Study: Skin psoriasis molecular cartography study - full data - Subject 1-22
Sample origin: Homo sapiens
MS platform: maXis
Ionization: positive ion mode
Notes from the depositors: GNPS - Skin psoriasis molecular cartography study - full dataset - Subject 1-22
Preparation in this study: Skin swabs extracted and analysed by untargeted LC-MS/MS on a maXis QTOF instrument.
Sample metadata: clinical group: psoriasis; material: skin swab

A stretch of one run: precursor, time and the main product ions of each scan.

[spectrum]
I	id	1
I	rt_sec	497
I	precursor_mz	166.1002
mz & Intensity (%) \\
103.055 & 5 \\
124.087 & 19 \\
125.070 & 3 \\
125.100 & 5 \\
126.084 & 4 \\
166.097 & 100 \\

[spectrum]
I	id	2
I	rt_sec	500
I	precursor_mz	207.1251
mz & Intensity (%) \\
124.082 & 17 \\
125.092 & 9 \\
146.051 & 15 \\
165.116 & 37 \\
166.093 & 11 \\
173.859 & 2 \\
190.096 & 6 \\
207.122 & 100 \\

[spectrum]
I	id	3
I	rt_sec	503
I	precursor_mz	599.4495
mz & Intensity (%) \\
117.093 & 3 \\
144.078 & 3 \\
156.108 & 3 \\
179.106 & 3 \\
203.140 & 5 \\
223.095 & 3 \\
228.256 & 4 \\
289.189 & 4 \\
297.234 & 3 \\
407.381 & 3 \\
412.352 & 3 \\
413.376 & 4 \\
417.236 & 3 \\
436.161 & 4 \\
548.440 & 4 \\
583.440 & 5 \\
597.442 & 4 \\
599.453 & 100 \\

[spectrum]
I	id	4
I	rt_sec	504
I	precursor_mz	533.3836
mz & Intensity (%) \\
107.084 & 5 \\
113.057 & 6 \\
166.117 & 6 \\
182.046 & 4 \\
221.093 & 5 \\
247.224 & 5 \\
273.257 & 4 \\
275.141 & 2 \\
282.274 & 3 \\
423.161 & 3 \\
436.925 & 3 \\
465.773 & 3 \\
493.360 & 7 \\
530.451 & 3 \\
531.365 & 5 \\
531.407 & 7 \\
533.384 & 100 \\

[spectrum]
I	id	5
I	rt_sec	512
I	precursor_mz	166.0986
mz & Intensity (%) \\
124.088 & 11 \\
125.070 & 2 \\
126.071 & 2 \\
148.086 & 2 \\
166.097 & 100 \\

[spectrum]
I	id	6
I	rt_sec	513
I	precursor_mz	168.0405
mz & Intensity (%) \\
97.039 & 18 \\
109.070 & 11 \\
125.088 & 12 \\
126.066 & 11 \\
126.087 & 18 \\
149.086 & 3 \\
151.012 & 15 \\
152.005 & 11 \\
168.037 & 100 \\

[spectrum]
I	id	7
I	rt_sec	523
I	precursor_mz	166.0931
mz & Intensity (%) \\
83.062 & 9 \\
124.049 & 22 \\
124.088 & 100 \\
125.081 & 11 \\

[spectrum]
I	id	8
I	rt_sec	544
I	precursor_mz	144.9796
mz & Intensity (%) \\
85.044 & 10 \\
87.018 & 6 \\
103.959 & 11 \\
104.048 & 4 \\
105.955 & 14 \\
121.966 & 42 \\
123.965 & 6 \\
131.962 & 6 \\
144.982 & 100 \\

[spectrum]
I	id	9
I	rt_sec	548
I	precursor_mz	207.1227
mz & Intensity (%) \\
80.943 & 7 \\
124.087 & 5 \\
147.049 & 6 \\
148.085 & 4 \\
150.066 & 5 \\
163.089 & 4 \\
165.077 & 7 \\
165.111 & 9 \\
166.099 & 14 \\
179.032 & 5 \\
207.121 & 100 \\

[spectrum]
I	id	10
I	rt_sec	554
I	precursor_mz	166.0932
mz & Intensity (%) \\
83.057 & 14 \\
124.089 & 100 \\
124.117 & 4 \\
125.083 & 11 \\
126.086 & 7 \\

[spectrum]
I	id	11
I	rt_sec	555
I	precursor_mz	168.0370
mz & Intensity (%) \\
82.028 & 25 \\
82.943 & 18 \\
109.076 & 36 \\
110.032 & 30 \\
125.083 & 29 \\
125.112 & 37 \\
126.086 & 26 \\
151.012 & 47 \\
152.006 & 15 \\
168.037 & 100 \\

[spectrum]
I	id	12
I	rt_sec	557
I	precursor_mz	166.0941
mz & Intensity (%) \\
120.079 & 5 \\
124.086 & 17 \\
124.896 & 1 \\
125.069 & 3 \\
148.088 & 2 \\
149.094 & 1 \\
150.069 & 3 \\
151.011 & 3 \\
166.098 & 100 \\

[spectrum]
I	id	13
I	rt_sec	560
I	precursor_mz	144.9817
mz & Intensity (%) \\
85.038 & 16 \\
104.046 & 22 \\
121.967 & 96 \\
131.959 & 15 \\
144.981 & 100 \\

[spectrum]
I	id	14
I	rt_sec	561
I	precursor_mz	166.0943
mz & Intensity (%) \\
107.058 & 14 \\
124.086 & 100 \\
125.068 & 20 \\
125.092 & 15 \\
151.016 & 11 \\

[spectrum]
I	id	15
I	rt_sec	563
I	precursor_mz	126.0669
mz & Intensity (%) \\
85.039 & 6 \\
126.065 & 100 \\

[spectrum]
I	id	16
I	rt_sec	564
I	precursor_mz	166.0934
mz & Intensity (%) \\
124.085 & 17 \\
125.067 & 1 \\
166.096 & 100 \\

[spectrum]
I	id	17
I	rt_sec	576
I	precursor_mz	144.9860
mz & Intensity (%) \\
102.066 & 7 \\
102.078 & 10 \\
103.052 & 6 \\
103.957 & 26 \\
104.043 & 9 \\
121.966 & 83 \\
122.968 & 4 \\
131.959 & 21 \\
144.983 & 100 \\

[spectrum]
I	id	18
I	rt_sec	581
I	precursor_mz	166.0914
mz & Intensity (%) \\
84.041 & 20 \\
124.088 & 100 \\
125.088 & 27 \\

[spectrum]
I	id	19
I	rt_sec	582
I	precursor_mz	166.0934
mz & Intensity (%) \\
85.078 & 34 \\
124.086 & 100 \\
124.125 & 8 \\
125.080 & 19 \\
149.033 & 20 \\
149.077 & 11 \\

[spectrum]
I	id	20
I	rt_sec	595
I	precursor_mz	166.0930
mz & Intensity (%) \\
85.037 & 45 \\
124.087 & 100 \\
125.087 & 26 \\
148.083 & 50 \\
